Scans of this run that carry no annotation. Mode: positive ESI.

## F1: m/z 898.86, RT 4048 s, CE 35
669.7421   13%
701.5882   13%
713.6240   17%
739.3001   22%
752.4876   25%
755.7797   15%
768.7840   25%
770.3688   14%
787.9606   13%
809.3807   25%
810.5295   100%
811.7548   29%
826.2620   15%
831.1472   47%
834.7096   24%
835.5713   13%
836.6556   13%
848.1976   12%
859.3366   15%
860.7209   19%
862.8566   25%
871.9682   24%
874.6280   67%
875.8964   13%
880.8106   14%
881.6320   41%
882.9459   67%
884.6961   27%

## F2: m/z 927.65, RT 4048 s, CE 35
778.4201   11%
790.2119   20%
808.0286   12%
810.6546   30%
811.6888   31%
814.6036   14%
818.7837   23%
826.0620   12%
847.9423   36%
858.0295   14%
860.1107   16%
869.5080   12%
880.3439   100%
881.5223   24%
882.5052   17%
883.5364   13%
884.5952   15%
889.7795   12%
890.6951   23%
896.7944   12%
899.1450   27%
901.7215   12%
902.9131   31%
908.8715   51%
911.0032   15%
912.1340   12%
914.0079   15%
914.8634   28%

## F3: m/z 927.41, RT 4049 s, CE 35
701.1534   11%
790.3693   20%
805.1045   25%
810.4743   100%
811.6825   20%
817.6290   11%
818.6182   28%
819.2381   23%
840.5900   34%
861.0455   22%
862.7474   22%
865.9748   11%
869.3265   17%
870.2413   18%
880.4254   37%
881.0820   19%
882.1301   39%
883.8017   14%
892.6238   12%
896.7526   25%
899.2061   15%
902.4562   24%
903.4316   19%
908.3972   86%
909.2676   19%
911.1556   12%
912.9525   12%
914.5670   13%

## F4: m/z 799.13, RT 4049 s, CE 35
462.4752   29%
550.5731   33%
572.8771   38%
580.6069   26%
643.4532   46%
644.6123   40%
658.5446   17%
663.5701   19%
667.7711   19%
682.8856   21%
690.0327   33%
697.5791   20%
701.2982   20%
706.4773   24%
713.5455   22%
731.4205   18%
732.8521   38%
737.0898   25%
739.8353   55%
744.6823   50%
754.0749   38%
762.8242   21%
767.2523   21%
776.4083   49%
779.2464   56%
783.7234   100%
784.7883   37%
785.4070   44%

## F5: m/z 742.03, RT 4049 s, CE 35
230.2222   9%
294.2063   7%
350.8885   9%
406.1550   26%
467.0927   7%
525.6433   7%
550.1345   36%
574.9409   8%
631.6046   9%
633.0132   24%
655.7766   32%
670.0967   10%
675.8597   22%
684.0150   7%
692.8314   15%
698.0152   12%
702.4575   9%
705.8932   28%
708.3633   57%
713.4924   40%
718.8548   45%
719.9603   12%
721.9180   13%
727.1738   32%
727.9164   39%
729.7360   21%
731.8466   71%
732.8823   100%

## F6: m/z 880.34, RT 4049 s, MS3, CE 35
276.9232   44%
292.4372   33%
389.4806   53%
492.4258   34%
554.9576   53%
555.8494   85%
698.6687   59%
707.1423   20%
715.5793   24%
765.1284   96%
774.6300   12%
826.7985   20%
859.7437   100%

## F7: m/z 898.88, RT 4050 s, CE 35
405.8636   18%
594.9102   15%
667.4578   18%
739.7464   14%
752.3409   57%
758.2590   18%
763.6630   42%
764.7675   26%
781.0319   33%
798.3228   45%
808.2882   15%
810.1578   18%
810.8014   100%
811.5026   16%
815.5824   20%
831.2369   23%
834.0923   24%
834.8362   46%
837.9399   26%
863.2371   33%
864.5463   71%
870.9459   49%
876.1112   26%
878.7692   38%
879.4802   36%
880.0882   23%
882.7181   40%
884.9431   14%

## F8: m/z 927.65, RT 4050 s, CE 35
687.1985   13%
790.3679   20%
795.0771   20%
807.9176   33%
810.5933   84%
811.7101   51%
818.6268   46%
823.8017   14%
835.5961   14%
839.2820   24%
857.0441   37%
859.6376   29%
860.5532   15%
862.1155   16%
865.2863   14%
869.1760   21%
880.5933   100%
881.4225   21%
882.5607   26%
883.6030   43%
890.7245   28%
892.7222   49%
897.8254   14%
900.3922   14%
902.6197   40%
908.7709   68%
913.9692   31%
914.6382   24%

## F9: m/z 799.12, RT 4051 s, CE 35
572.5689   20%
587.8658   26%
602.0843   29%
603.7062   28%
647.7172   58%
650.7879   30%
651.4703   21%
667.6069   22%
680.1763   22%
695.9820   23%
706.3884   23%
713.5367   28%
753.2971   29%
755.0540   71%
758.2679   50%
769.3519   31%
771.5677   65%
774.0405   45%
775.2662   33%
777.9752   25%
778.5978   20%
779.4449   91%
781.4061   100%
782.4743   61%
786.9264   24%
788.3442   26%
790.1492   28%
791.2820   40%

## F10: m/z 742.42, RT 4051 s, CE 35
406.0516   45%
550.5328   15%
573.0335   15%
583.8437   38%
596.3619   18%
611.9777   24%
629.8542   13%
643.7279   17%
672.0872   21%
678.8342   13%
683.4265   14%
689.4500   16%
690.4662   18%
692.7029   15%
711.3766   78%
712.9084   14%
714.0287   32%
714.9302   14%
719.6520   49%
720.4686   16%
722.4235   19%
723.0849   17%
726.9052   100%
727.7661   20%
730.3205   66%
731.3402   32%
732.6401   67%
734.5101   31%

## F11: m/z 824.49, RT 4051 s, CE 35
405.8724   21%
668.4071   15%
733.6303   11%
738.7551   22%
752.5594   12%
753.5510   20%
758.1852   13%
763.2430   17%
770.0921   12%
770.8510   11%
778.1250   19%
787.2576   12%
792.8938   11%
794.4526   27%
795.6105   14%
799.5152   23%
800.2510   22%
802.7125   12%
804.5206   30%
805.3558   25%
808.0250   33%
809.8038   69%
810.6740   100%
811.6617   73%
812.4781   32%
813.2789   19%
813.9388   26%
815.1584   15%

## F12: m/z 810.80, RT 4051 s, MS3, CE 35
256.1272   17%
261.2814   37%
360.3535   16%
402.2523   26%
434.3932   11%
451.4472   13%
474.4922   22%
499.5468   29%
516.4031   56%
517.4415   22%
550.5303   13%
594.4653   25%
613.4247   15%
634.5927   12%
635.6967   29%
637.4018   26%
651.4965   57%
662.5176   17%
663.1745   16%
679.3979   24%
680.4587   12%
697.1777   100%
697.8899   14%
698.6349   15%
732.6830   14%
765.4787   30%
787.4724   18%
793.4183   66%

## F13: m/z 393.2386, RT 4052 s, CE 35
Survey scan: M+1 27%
166.0238   2%
227.9616   6%
234.0831   10%
262.0665   100%
375.1953   7%

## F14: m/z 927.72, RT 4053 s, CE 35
681.3016   18%
766.2015   24%
774.7081   18%
778.1491   25%
790.3220   32%
790.9478   20%
809.8997   18%
810.5352   58%
811.5882   26%
818.9464   97%
839.9957   38%
859.7650   27%
860.9839   22%
862.6014   18%
864.2213   28%
878.7879   26%
880.1509   62%
881.7540   21%
882.7521   50%
892.0451   19%
892.8805   22%
899.0283   70%
903.1849   100%
906.4425   21%
908.7538   92%
909.6082   19%
913.5794   18%
914.5171   29%

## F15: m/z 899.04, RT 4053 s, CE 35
550.6368   29%
674.1824   30%
687.3974   32%
720.6061   22%
751.5058   26%
802.1273   25%
805.3268   31%
810.5430   100%
811.5433   35%
812.7716   27%
815.9435   33%
818.3188   30%
820.3167   31%
821.6243   36%
835.1442   46%
837.2750   26%
843.9072   46%
858.5172   57%
859.7729   53%
861.0854   69%
862.0248   48%
869.3358   60%
874.0129   37%
874.8521   38%
881.3810   69%
883.1733   68%
885.0595   43%
889.2697   40%

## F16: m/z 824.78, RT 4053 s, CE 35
406.0392   20%
667.5958   16%
668.4976   19%
692.7300   18%
699.0667   13%
713.6719   23%
755.8620   17%
770.0237   13%
770.9880   20%
778.2788   28%
779.4904   13%
788.6463   16%
792.9371   22%
793.7485   18%
797.4473   48%
798.1375   39%
799.3038   43%
799.9513   22%
802.0474   13%
803.2044   18%
804.7212   24%
805.7171   14%
809.4975   14%
810.5986   100%
811.4258   58%
812.5668   58%
813.8779   56%
814.6888   15%

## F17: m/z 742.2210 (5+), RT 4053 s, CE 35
726.7184   5%
731.4296   14%
732.9227   15%
779.3466   7%
781.5895   9%
791.7745   8%
797.9572   6%
799.2052   9%
805.4463   6%
810.4146   8%
811.4271   10%
826.3956   20%
860.0930   5%
1927.1229   5%
1934.7181   8%
1935.6285   11%
1940.7296   7%
1947.2850   16%
1953.5862   5%
1966.1952   5%
1973.9913   6%
1983.5028   13%
1985.5753   15%
1988.0134   7%
1991.9601   100%
1993.5001   9%
1995.7538   11%
1999.0826   11%

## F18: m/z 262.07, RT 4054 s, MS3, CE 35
234.0928   100%

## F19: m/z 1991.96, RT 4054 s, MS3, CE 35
1818.3635   4%
1830.1936   31%
1867.0037   5%
1870.3235   4%
1896.6973   5%
1897.5698   5%
1906.2266   10%
1913.3684   4%
1915.8286   8%
1921.2241   6%
1929.6379   17%
1935.5212   5%
1941.3918   13%
1948.1719   38%
1950.5374   44%
1951.4224   10%
1956.3254   9%
1958.5291   12%
1969.9087   24%
1971.1177   5%
1972.4114   5%
1974.9758   100%
1977.3154   11%
1980.1301   9%
1980.9238   21%
1983.7368   19%
1988.3933   14%
1989.6763   11%

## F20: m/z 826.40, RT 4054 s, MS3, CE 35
408.0753   3%
497.2447   15%
624.8597   11%
638.7592   10%
667.9297   20%
737.0239   100%
742.2247   31%
777.7845   58%
797.5025   6%
798.6860   21%
805.4106   18%
814.2725   19%

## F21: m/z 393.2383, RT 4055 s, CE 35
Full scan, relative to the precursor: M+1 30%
166.0138   3%
200.0536   3%
228.0560   15%
234.1324   13%
262.0565   100%
375.0863   9%

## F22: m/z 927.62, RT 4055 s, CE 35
685.0992   29%
686.1098   18%
704.9025   17%
750.0494   19%
777.7921   22%
790.7376   33%
805.3265   16%
810.7639   36%
811.6035   24%
819.1051   45%
846.4645   18%
847.5451   83%
853.6080   24%
860.6772   16%
866.0971   18%
869.2811   48%
880.4355   89%
881.1996   26%
883.4633   16%
884.5225   40%
891.0610   45%
899.4084   60%
900.3511   60%
903.4241   59%
908.0020   21%
908.8113   100%
910.5794   15%
916.9871   18%

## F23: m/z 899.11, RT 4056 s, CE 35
406.0005   23%
630.4038   20%
667.8221   17%
683.2900   17%
713.9555   22%
720.6812   17%
760.2485   40%
762.8767   17%
793.1209   21%
797.6950   18%
803.3164   16%
805.5068   31%
810.6511   100%
811.6210   35%
818.3743   21%
825.6628   16%
831.3356   39%
833.6943   17%
836.0075   18%
841.5306   16%
843.1545   22%
859.3781   44%
864.8331   88%
872.3619   33%
875.1276   33%
880.9359   77%
882.7767   77%
884.9962   29%

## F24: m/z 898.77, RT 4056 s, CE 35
406.0443   26%
770.2131   15%
784.4232   14%
797.0799   15%
798.7337   19%
805.4854   38%
810.6140   100%
811.5527   64%
812.7382   18%
830.5688   36%
831.6778   28%
835.2393   20%
859.5127   60%
862.3591   18%
863.5051   26%
864.6937   74%
868.7237   25%
869.4904   46%
871.9225   17%
874.5884   65%
875.2474   14%
878.4875   17%
880.5103   46%
881.2379   46%
882.8034   81%
884.8347   37%
887.4650   20%
888.0911   18%

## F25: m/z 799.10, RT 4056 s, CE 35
350.3439   9%
391.4788   17%
406.2143   34%
446.3861   6%
451.3483   29%
531.6173   22%
539.2566   7%
597.2620   30%
667.7460   15%
675.0178   53%
713.5356   17%
729.6629   10%
731.6998   51%
738.8661   58%
740.0679   21%
741.1699   100%
748.6811   65%
751.9799   12%
770.9890   13%
779.6397   26%
785.7249   97%

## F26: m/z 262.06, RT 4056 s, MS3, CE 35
95.3386   3%
234.1167   100%

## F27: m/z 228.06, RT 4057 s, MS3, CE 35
77.2338   5%
121.3983   6%
200.0464   100%

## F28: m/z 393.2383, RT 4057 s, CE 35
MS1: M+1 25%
120.1022   2%
166.0902   5%
200.1512   3%
228.0715   18%
234.0984   15%
262.0758   100%
375.1061   8%

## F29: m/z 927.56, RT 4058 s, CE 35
704.9647   24%
733.2293   24%
778.0457   20%
788.8116   42%
810.5441   65%
811.7468   40%
812.9356   20%
818.6259   43%
819.6188   52%
836.7100   24%
847.3972   26%
856.9504   31%
858.1945   31%
869.7552   50%
880.4025   100%
881.3926   36%
882.3691   19%
883.6856   25%
890.8710   46%
892.1567   53%
899.6468   43%
902.8749   59%
906.1120   32%
906.9374   23%
908.5957   60%
909.6929   42%
912.2604   27%
914.2881   33%

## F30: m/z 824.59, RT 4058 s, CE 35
406.0569   25%
622.5191   15%
668.6917   16%
686.5018   19%
692.4064   21%
713.5021   19%
715.6728   17%
735.1489   21%
738.3312   14%
746.7267   19%
750.6220   14%
756.3752   19%
760.3896   28%
762.8822   15%
777.8536   35%
784.3689   16%
786.5856   15%
788.5948   24%
794.1223   15%
795.2689   18%
797.9855   19%
805.5986   26%
806.5512   17%
807.7028   37%
808.9156   28%
810.5236   100%
811.6246   52%
812.3934   67%

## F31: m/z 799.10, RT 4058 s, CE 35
406.6852   18%
493.4434   15%
506.0627   14%
643.3693   16%
648.2781   19%
656.2289   20%
695.7115   13%
701.6526   49%
713.4293   56%
737.5052   19%
738.5436   40%
739.4449   30%
740.3812   31%
745.4173   33%
755.7020   33%
763.1024   15%
764.1218   17%
765.2761   18%
768.6974   23%
771.1077   100%
776.0714   22%
779.0038   97%
781.4877   25%
782.3987   24%
783.8610   21%
785.3735   34%
786.2318   15%
787.8090   42%

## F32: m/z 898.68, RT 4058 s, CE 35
632.6883   12%
738.9670   19%
760.7852   13%
770.1174   49%
784.1916   13%
804.9905   14%
810.5935   100%
811.5757   35%
815.9244   13%
818.3992   16%
826.3137   14%
835.2955   28%
837.2640   17%
845.8049   14%
861.7380   12%
864.2935   42%
865.1949   56%
871.9830   12%
874.3640   49%
875.1959   18%
875.8714   15%
878.3147   51%
878.9516   24%
881.1281   56%
882.7328   29%
883.6550   26%
884.5748   19%
887.4783   22%

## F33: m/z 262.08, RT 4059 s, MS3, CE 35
234.1425   100%

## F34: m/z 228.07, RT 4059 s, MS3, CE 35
153.4755   33%
200.0851   100%

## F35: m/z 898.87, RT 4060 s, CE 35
405.7361   14%
750.3024   14%
760.3056   14%
785.1482   19%
788.6274   14%
804.5424   15%
805.3814   18%
810.5458   100%
811.5386   53%
830.8356   25%
835.4846   36%
837.2838   25%
843.3533   21%
845.6818   19%
859.4515   24%
864.8870   43%
867.2065   17%
868.3893   16%
869.2327   24%
871.2230   16%
874.2569   49%
874.9684   32%
880.8909   16%
881.6144   16%
883.0764   48%
884.7960   30%
886.7397   25%
887.6960   17%

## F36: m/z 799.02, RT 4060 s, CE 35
578.6793   15%
587.8807   19%
644.2011   20%
659.5904   15%
667.6745   21%
669.7347   18%
713.5479   15%
714.4194   14%
720.3250   27%
727.7331   16%
730.0869   17%
735.0881   22%
739.3174   44%
746.1210   34%
749.4872   32%
752.3760   23%
757.4173   16%
760.9967   41%
771.0965   22%
775.8047   16%
776.8996   42%
779.2756   43%
781.6190   76%
782.6039   21%
783.7519   37%
784.8252   100%
786.1622   76%
788.6161   23%

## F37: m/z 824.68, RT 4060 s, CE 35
359.4058   9%
460.4406   11%
550.6427   10%
661.4372   21%
667.6877   22%
707.2697   9%
714.5198   10%
730.1651   16%
731.4048   16%
735.2548   17%
736.0140   11%
744.6017   16%
745.7574   18%
753.5580   21%
770.1786   13%
780.3712   24%
792.6815   20%
793.3947   39%
795.8121   28%
797.9294   39%
805.4440   20%
806.6176   11%
807.7817   31%
808.8746   25%
809.9427   29%
811.0360   100%
812.2945   52%
813.1987   31%

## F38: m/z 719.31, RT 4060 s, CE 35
405.6758   8%
462.3168   5%
550.3290   12%
562.3015   4%
594.4941   4%
639.4079   5%
644.5331   5%
653.5353   2%
655.7491   3%
663.8776   5%
669.0215   5%
673.1469   5%
677.9517   6%
685.1494   5%
686.8448   4%
688.5699   9%
690.5745   3%
693.8682   8%
700.1712   5%
701.7725   3%
702.6237   4%
705.6384   16%
706.7079   16%
707.3458   34%
708.3776   7%
709.4379   100%
713.5104   3%
715.9984   4%

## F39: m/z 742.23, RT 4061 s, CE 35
552.1036   14%
579.2224   10%
595.5510   24%
618.3045   10%
633.1238   26%
643.9477   13%
667.5732   11%
668.3491   10%
669.0601   12%
686.5234   15%
688.8414   10%
691.6242   16%
692.6848   27%
695.2970   17%
696.9924   20%
701.4070   16%
703.9062   19%
711.2800   31%
719.2986   40%
720.6033   26%
723.5098   32%
725.4117   23%
727.0172   39%
729.6577   42%
730.5441   67%
732.0487   41%
732.8965   100%
734.9192   11%

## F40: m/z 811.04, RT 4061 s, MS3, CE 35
403.3942   19%
499.3126   18%
500.1304   7%
516.1503   44%
517.3865   11%
608.5356   20%
614.4700   21%
634.4828   35%
651.6234   44%
679.4609   17%
697.2386   41%
698.2574   18%
714.5014   10%
760.7209   56%
768.4138   38%
792.7969   57%
793.6126   100%

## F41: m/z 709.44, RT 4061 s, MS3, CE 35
375.8686   14%
570.3190   9%
571.6342   45%
615.5202   17%
634.5248   30%
646.4354   93%
659.3906   21%
667.6010   17%
668.6104   9%
687.3183   100%

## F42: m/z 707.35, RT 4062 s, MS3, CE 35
346.9544   18%
554.6070   100%
585.7448   10%
597.8228   30%
605.3480   15%
656.2253   17%
657.6182   22%
659.9564   7%
665.8447   9%
667.6772   30%
686.6193   10%
694.2773   67%
696.2803   30%
697.4502   23%
701.0182   11%

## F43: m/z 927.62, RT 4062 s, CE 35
777.9290   25%
805.4456   15%
808.0466   15%
810.4937   21%
811.5512   19%
819.0225   26%
827.0972   24%
839.7172   25%
842.4720   15%
845.1602   15%
847.6458   18%
859.0659   16%
864.4905   16%
869.6492   17%
871.8898   24%
874.4035   14%
877.6177   17%
880.3828   100%
881.3237   40%
882.8904   34%
883.6534   16%
892.5929   17%
896.1418   27%
902.9836   69%
905.8351   14%
908.7778   67%
909.8742   21%
913.8633   30%

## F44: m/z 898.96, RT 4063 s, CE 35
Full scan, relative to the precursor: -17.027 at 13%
739.0762   21%
795.6677   21%
803.4535   32%
809.9247   55%
810.6463   100%
811.5197   61%
812.5894   25%
821.6994   21%
830.6894   24%
834.8955   49%
835.6458   33%
858.5580   25%
861.5636   29%
862.2531   32%
863.4331   25%
864.5069   26%
868.9496   36%
869.8231   23%
873.0200   30%
874.7154   66%
878.8103   54%
880.7852   83%
881.7168   75%
882.9163   99%
884.7413   22%
885.3963   22%
886.8502   36%
887.6973   40%

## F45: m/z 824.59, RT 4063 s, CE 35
405.7935   21%
406.4727   10%
628.2693   11%
713.6105   18%
722.1183   11%
739.4839   20%
748.3940   12%
756.2943   17%
759.5782   21%
765.9701   15%
787.2972   14%
788.3830   10%
790.9271   11%
793.2653   17%
794.9511   25%
796.1697   16%
797.9899   21%
799.5159   28%
803.0237   13%
804.3367   30%
807.0873   19%
808.4437   17%
809.2686   17%
810.4824   84%
811.5860   100%
812.3937   55%
813.6646   32%
814.7602   18%

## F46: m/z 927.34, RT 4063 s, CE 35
566.0311   11%
595.0456   11%
714.2318   8%
720.5833   14%
739.2419   18%
745.8773   13%
751.3217   23%
778.2551   13%
788.6744   10%
794.7889   14%
810.5424   43%
818.9083   11%
836.6896   12%
837.4446   14%
858.8044   9%
864.1463   9%
870.7412   19%
875.9832   15%
880.3405   100%
881.4954   28%
882.9516   8%
888.8777   26%
890.5034   39%
895.5357   22%
911.7499   8%
912.5536   23%
914.0212   72%
921.3217   9%

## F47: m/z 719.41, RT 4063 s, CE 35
406.2537   7%
550.5880   6%
598.5359   4%
604.3560   6%
610.4500   4%
642.3070   4%
643.5800   4%
648.0517   4%
657.7162   5%
665.4879   5%
671.3826   9%
676.1423   6%
678.1404   6%
683.7776   8%
686.4326   6%
687.5698   4%
692.0109   7%
692.8146   5%
694.6463   5%
696.1876   11%
701.8348   8%
703.0740   8%
704.2801   7%
705.2630   21%
706.2653   15%
707.4109   100%
708.3388   12%
709.3157   77%

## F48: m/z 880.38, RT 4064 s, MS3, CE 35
470.8913   100%

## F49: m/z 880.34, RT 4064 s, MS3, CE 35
259.1762   16%
462.3591   8%
465.1888   8%
649.0409   9%
659.5596   28%
757.2474   11%
758.3493   8%
817.6728   26%
821.9855   55%
843.4860   100%

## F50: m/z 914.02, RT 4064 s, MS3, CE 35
881.6599   100%

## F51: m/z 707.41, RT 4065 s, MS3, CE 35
207.4931   19%
320.8055   5%
327.9314   38%
588.1356   100%
602.7293   33%
622.0598   7%
627.4133   22%
641.4471   29%
667.8437   23%
671.3804   14%
680.1677   32%
682.2045   6%
683.6528   79%
695.0438   82%

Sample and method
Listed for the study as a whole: food metagenome, blank sample
Mass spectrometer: LTQ-FT (Thermo Fisher Scientific)
Sample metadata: organism: food metagenome; food: Cheese (Parmesan)
Data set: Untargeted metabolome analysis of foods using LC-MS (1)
